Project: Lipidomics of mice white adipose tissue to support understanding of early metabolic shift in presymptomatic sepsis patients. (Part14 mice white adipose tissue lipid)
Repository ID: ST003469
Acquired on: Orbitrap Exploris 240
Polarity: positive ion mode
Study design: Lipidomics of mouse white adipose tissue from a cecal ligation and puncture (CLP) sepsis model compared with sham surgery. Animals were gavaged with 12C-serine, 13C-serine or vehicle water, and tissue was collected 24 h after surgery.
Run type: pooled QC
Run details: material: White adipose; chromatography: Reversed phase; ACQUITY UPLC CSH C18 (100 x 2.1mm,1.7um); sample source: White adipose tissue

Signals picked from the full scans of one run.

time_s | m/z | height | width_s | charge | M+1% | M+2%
378 | 685.187 | 5.1e7 | 6 | 1 | 69 | 51
378 | 595.137 | 4.4e7 | 6 | 1 | 54 | 38
378 | 730.245 | 2.4e7 | 6 | 1 | 74 | 52
378 | 756.554 | 1.6e7 | 7 | 1 | 44 | 10
379 | 782.569 | 3.6e7 | 6 | 1 | 49 | 13
379 | 754.562 | 1.4e7 | 6 | 1 | 54 | -
379 | 698.499 | 1.3e7 | 6 | 1 | 50 | 14
380 | 836.199 | 3.3e7 | 6 | 1 | 80 | 62
380 | 912.197 | 9.6e6 | 8 | 1 | 91 | 76
387 | 626.216 | 4.0e7 | 8 | 1 | 60 | 40
388 | 760.201 | 8.4e6 | 6 | 1 | 71 | 54
390 | 708.169 | 8.6e6 | 10 | - | - | -
390 | 494.457 | 9.2e6 | 6 | 1 | 33 | -
392 | 730.245 | 3.5e7 | 10 | 1 | 61 | 51
392 | 651.145 | 1.3e7 | 6 | 1 | 56 | 43
392 | 723.143 | 1.2e7 | 10 | 1 | 71 | -
392 | 579.106 | 8.4e6 | 7 | 1 | 56 | 42
392 | 702.213 | 6.6e8 | 6 | 1 | 67 | 52
392 | 595.137 | 1.3e8 | 6 | 1 | 57 | 38
392 | 667.177 | 6.2e7 | 6 | 1 | 65 | 48
392 | 685.187 | 3.5e7 | 6 | 1 | 63 | 51
392 | 707.169 | 1.5e7 | 10 | - | - | -
392 | 563.074 | 1.3e7 | 6 | 1 | 50 | 32
392 | 202.078 | 8.6e6 | 8 | 1 | 13 | -
392 | 728.230 | 8.5e6 | 6 | 1 | 61 | -
393 | 744.260 | 1.5e7 | 11 | 1 | 66 | 53
396 | 756.554 | 6.5e7 | 8 | 1 | 47 | 12
397 | 912.197 | 1.4e7 | 22 | 1 | 84 | 76
397 | 646.481 | 1.1e7 | 6 | 1 | 40 | 10
397 | 744.554 | 1.0e7 | 7 | 1 | 45 | 13
398 | 690.543 | 9.0e6 | 8 | 1 | 42 | 11
400 | 782.570 | 1.6e7 | 9 | 1 | 47 | 13
400 | 696.497 | 2.6e7 | 6 | 1 | 45 | 11
401 | 703.575 | 1.4e8 | 7 | 1 | 45 | 11
405 | 836.199 | 9.8e6 | 7 | 1 | 83 | 69
407 | 806.569 | 5.7e7 | 8 | 1 | 52 | 18
411 | 706.539 | 8.2e6 | 9 | 1 | 45 | 12
419 | 832.585 | 7.8e6 | 14 | 1 | 53 | 16
428 | 732.554 | 1.1e8 | 10 | 1 | 47 | 12
430 | 744.260 | 8.7e8 | 7 | 1 | 69 | 54
430 | 667.177 | 1.4e7 | 7 | 1 | 61 | 41
430 | 202.078 | 9.0e6 | 7 | 1 | 13 | -
432 | 760.201 | 1.4e7 | 7 | 1 | 77 | 57
432 | 772.292 | 2.8e7 | 8 | 1 | 70 | 59
433 | 536.165 | 2.3e7 | 7 | 1 | 47 | 36
435 | 904.591 | 8.1e6 | 8 | 1 | 55 | 18
438 | 782.569 | 2.1e8 | 7 | 1 | 49 | 14
438 | 764.523 | 9.7e6 | 7 | 1 | 51 | 17
438 | 804.551 | 8.6e6 | 7 | 1 | 51 | -
449 | 816.263 | 1.7e7 | 7 | 1 | 77 | -
450 | 760.201 | 2.1e8 | 6 | 1 | 70 | 59
451 | 852.230 | 1.3e8 | 7 | 1 | 82 | 68
451 | 908.293 | 2.0e7 | 8 | 1 | 84 | 76
451 | 817.194 | 1.7e7 | 8 | 1 | 79 | 63
451 | 894.277 | 1.4e7 | 9 | 1 | 87 | 75
451 | 857.185 | 1.0e7 | 8 | 1 | 86 | 73
451 | 873.160 | 9.4e6 | 8 | 1 | 75 | 79
451 | 808.585 | 4.3e7 | 11 | 1 | 53 | 14
451 | 836.199 | 1.3e7 | 7 | 1 | 79 | 66
451 | 686.219 | 7.9e6 | 8 | 1 | 53 | 45
452 | 880.262 | 4.0e7 | 7 | 1 | 76 | 72
455 | 758.569 | 3.5e8 | 9 | 1 | 47 | 13
455 | 790.575 | 7.8e6 | 8 | 1 | 53 | 18
458 | 776.232 | 1.3e8 | 8 | 1 | 75 | 59
458 | 741.195 | 8.3e7 | 8 | 1 | 71 | 55
458 | 669.155 | 1.6e7 | 8 | 1 | 66 | 49
458 | 818.278 | 1.1e7 | 9 | 1 | 81 | 62
458 | 781.187 | 7.9e6 | 9 | 1 | 69 | 58
459 | 797.162 | 8.0e6 | 9 | 1 | 74 | 62
460 | 804.264 | 3.0e7 | 9 | 1 | 71 | 58
469 | 700.234 | 2.3e8 | 7 | 1 | 68 | 52
469 | 728.266 | 8.5e6 | 8 | 1 | 69 | 51
470 | 784.585 | 1.1e8 | 10 | 1 | 50 | 13
471 | 852.229 | 1.2e7 | 7 | 1 | 76 | 71
471 | 740.522 | 1.1e7 | 8 | 1 | 45 | 14
479 | 268.978 | 8.2e6 | 8 | - | - | -
480 | 952.301 | 6.8e7 | 11 | 1 | 92 | 80
480 | 980.333 | 6.5e7 | 10 | 1 | 96 | 78
480 | 202.078 | 3.6e7 | 10 | 1 | 12 | -
480 | 925.149 | 1.8e7 | 10 | 1 | 91 | 52
480 | 925.173 | 1.5e7 | 9 | - | - | -
480 | 926.171 | 1.5e7 | 9 | 1 | 62 | -
481 | 924.270 | 2.6e9 | 10 | 1 | 87 | 79
481 | 966.317 | 1.9e7 | 11 | 1 | 91 | -
481 | 925.393 | 1.7e7 | 10 | 1 | 90 | 48
481 | 359.028 | 1.1e7 | 10 | 1 | 33 | -
481 | 815.215 | 8.4e6 | 10 | - | - | -
481 | 889.232 | 1.7e7 | 8 | 1 | 89 | 72
481 | 355.070 | 1.6e7 | 8 | 1 | 30 | 21
481 | 945.199 | 1.3e7 | 10 | 1 | 88 | 86
481 | 969.320 | 9.5e6 | 10 | 1 | 54 | 23
481 | 965.297 | 8.9e6 | 8 | - | - | -
481 | 371.101 | 7.8e6 | 8 | 1 | 39 | -
482 | 203.086 | 8.4e6 | 10 | - | - | -
483 | 744.175 | 1.2e7 | 9 | 1 | 67 | 32
483 | 299.062 | 1.0e7 | 10 | - | - | -
483 | 758.569 | 5.6e7 | 10 | 1 | 51 | 13
483 | 850.251 | 3.5e7 | 10 | 1 | 76 | -
483 | 968.320 | 1.4e7 | 12 | - | - | -
484 | 743.174 | 1.4e7 | 10 | - | - | -
484 | 716.559 | 8.8e6 | 10 | 1 | 48 | -
485 | 924.366 | 1.9e7 | 10 | 1 | 67 | 62
486 | 766.538 | 9.0e6 | 10 | 1 | 57 | -
488 | 753.613 | 6.7e7 | 9 | 1 | 45 | 12
488 | 908.293 | 3.9e7 | 8 | 1 | 85 | 78
488 | 857.185 | 1.3e7 | 8 | 1 | 84 | 67
488 | 894.278 | 1.3e7 | 9 | 1 | 83 | -
489 | 852.230 | 1.1e8 | 8 | 1 | 84 | 67
489 | 880.261 | 3.6e7 | 9 | 1 | 77 | 67
489 | 817.192 | 1.7e7 | 8 | 1 | 67 | 59
490 | 716.522 | 1.1e7 | 8 | 1 | 45 | 13
491 | 873.159 | 9.1e6 | 9 | - | - | -
492 | 784.585 | 3.2e7 | 14 | 1 | 52 | 14
492 | 746.569 | 3.1e7 | 9 | 1 | 44 | 13
492 | 766.575 | 1.8e7 | 8 | 1 | 48 | 13
496 | 748.528 | 2.2e7 | 8 | 1 | 49 | -
496 | 776.232 | 2.0e7 | 9 | 1 | 70 | 58
499 | 910.218 | 1.1e7 | 8 | 1 | 85 | 79
500 | 700.235 | 1.9e7 | 7 | 1 | 68 | 46
505 | 606.509 | 8.5e6 | 9 | 1 | 40 | 11
506 | 742.538 | 1.2e7 | 9 | 1 | 48 | 13
507 | 638.270 | 1.4e7 | 7 | 1 | 57 | 37
520 | 954.154 | 1.4e7 | 9 | 1 | 90 | 86
522 | 700.235 | 1.4e7 | 15 | 1 | 66 | 47
534 | 637.480 | 2.2e7 | 8 | 1 | 41 | 10
534 | 653.454 | 1.4e7 | 9 | 1 | 44 | 14
534 | 632.525 | 4.3e7 | 8 | 1 | 44 | 11
534 | 660.556 | 8.8e6 | 8 | 1 | 46 | 10
534 | 1162.232 | 8.6e6 | 10 | 1 | 67 | 38
536 | 724.528 | 3.2e7 | 9 | 1 | 48 | 12
536 | 1104.171 | 1.9e7 | 12 | 1 | 101 | 104
536 | 1161.233 | 8.5e6 | 10 | - | - | -
538 | 810.601 | 8.9e6 | 10 | 1 | 51 | 15
538 | 731.606 | 8.4e6 | 10 | 1 | 48 | 11
542 | 834.601 | 1.9e7 | 10 | 1 | 54 | 17
542 | 1045.204 | 1.1e7 | 14 | 1 | 93 | -
542 | 891.212 | 9.9e6 | 9 | 1 | 82 | 74
542 | 928.249 | 9.6e6 | 9 | 1 | 57 | 29
545 | 1044.204 | 1.0e7 | 14 | - | - | -
547 | 734.569 | 6.4e7 | 10 | 1 | 45 | 12
565 | 782.567 | 3.2e7 | 10 | 1 | 48 | 14
565 | 760.585 | 1.0e9 | 9 | 1 | 47 | 13
565 | 834.219 | 8.6e6 | 8 | 1 | 68 | 56
570 | 202.078 | 1.0e7 | 14 | 1 | 16 | -
570 | 846.311 | 1.5e7 | 9 | 1 | 80 | 58
571 | 818.279 | 6.2e8 | 8 | 1 | 76 | 63
572 | 926.250 | 1.9e7 | 11 | 1 | 82 | 72
572 | 610.184 | 4.9e7 | 9 | 1 | 55 | 41
578 | 538.519 | 1.0e7 | 10 | 1 | 41 | 11
582 | 810.601 | 1.5e8 | 10 | 1 | 52 | 14
582 | 792.554 | 1.4e7 | 9 | 1 | 51 | 15
583 | 1104.170 | 9.7e6 | 10 | 1 | 101 | 106
583 | 786.601 | 8.4e7 | 12 | 1 | 49 | 14
589 | 834.220 | 8.1e7 | 8 | 1 | 80 | 69
589 | 936.234 | 1.1e7 | 10 | 1 | 86 | 77
589 | 950.249 | 9.2e6 | 10 | 1 | 88 | 77
589 | 890.283 | 8.5e6 | 9 | - | - | -
589 | 891.283 | 7.9e6 | 8 | 1 | 70 | 41
589 | 894.187 | 1.6e8 | 9 | 1 | 86 | 75
590 | 922.218 | 2.3e7 | 10 | 1 | 86 | 76
594 | 582.509 | 8.0e6 | 8 | 1 | 41 | -
606 | 808.583 | 1.1e7 | 9 | 1 | 54 | -
607 | 786.601 | 3.8e8 | 10 | 1 | 50 | 13
607 | 1012.267 | 1.4e7 | 11 | 1 | 92 | 86
609 | 984.237 | 5.4e7 | 10 | 1 | 94 | 88
611 | 718.538 | 1.4e7 | 10 | 1 | 44 | 13
614 | 608.525 | 6.9e7 | 8 | 1 | 41 | 9
614 | 812.616 | 9.8e6 | 11 | 1 | 52 | -
615 | 1044.204 | 5.1e7 | 10 | 1 | 97 | 96
615 | 613.480 | 2.9e7 | 9 | 1 | 42 | 9
615 | 629.454 | 1.7e7 | 9 | 1 | 39 | 12
615 | 1100.266 | 1.1e7 | 9 | 1 | 107 | -
617 | 1048.201 | 1.7e7 | 10 | 1 | 46 | 20
617 | 1102.266 | 1.1e7 | 9 | - | - | -
622 | 774.253 | 9.9e7 | 8 | 1 | 74 | 58
623 | 862.251 | 1.1e7 | 9 | 1 | 76 | 63
624 | 834.220 | 1.9e8 | 10 | 1 | 77 | 67
624 | 1027.321 | 4.7e7 | 14 | 1 | 92 | 53
624 | 819.192 | 1.4e7 | 10 | 1 | 48 | 22
625 | 838.217 | 3.3e7 | 10 | 1 | 42 | -
625 | 817.193 | 1.9e7 | 9 | - | - | -
625 | 818.194 | 1.6e7 | 10 | - | - | -
626 | 202.078 | 3.3e7 | 10 | - | - | -
626 | 768.554 | 3.0e7 | 10 | 1 | 53 | 13
626 | 355.070 | 1.0e7 | 11 | - | - | -
626 | 1000.178 | 9.0e6 | 12 | - | - | -
627 | 359.029 | 9.5e6 | 10 | - | - | -
628 | 1043.338 | 9.0e6 | 12 | 1 | 49 | 26
628 | 998.289 | 1.8e9 | 12 | 1 | 97 | 90
628 | 1055.352 | 5.8e7 | 13 | 1 | 92 | 59
628 | 1054.351 | 5.4e7 | 14 | - | - | -
628 | 999.427 | 1.1e7 | 12 | 1 | 93 | 57
628 | 999.180 | 1.1e7 | 12 | - | - | -
628 | 963.251 | 9.7e6 | 10 | 1 | 88 | 80
629 | 1026.320 | 4.7e7 | 14 | - | - | -
629 | 1019.218 | 9.8e6 | 12 | 1 | 90 | 99
630 | 1040.334 | 1.6e7 | 14 | 1 | 90 | -
630 | 299.062 | 8.7e6 | 12 | - | - | -
631 | 664.457 | 1.1e7 | 10 | 1 | 31 | -
632 | 1042.337 | 1.3e7 | 14 | - | - | -
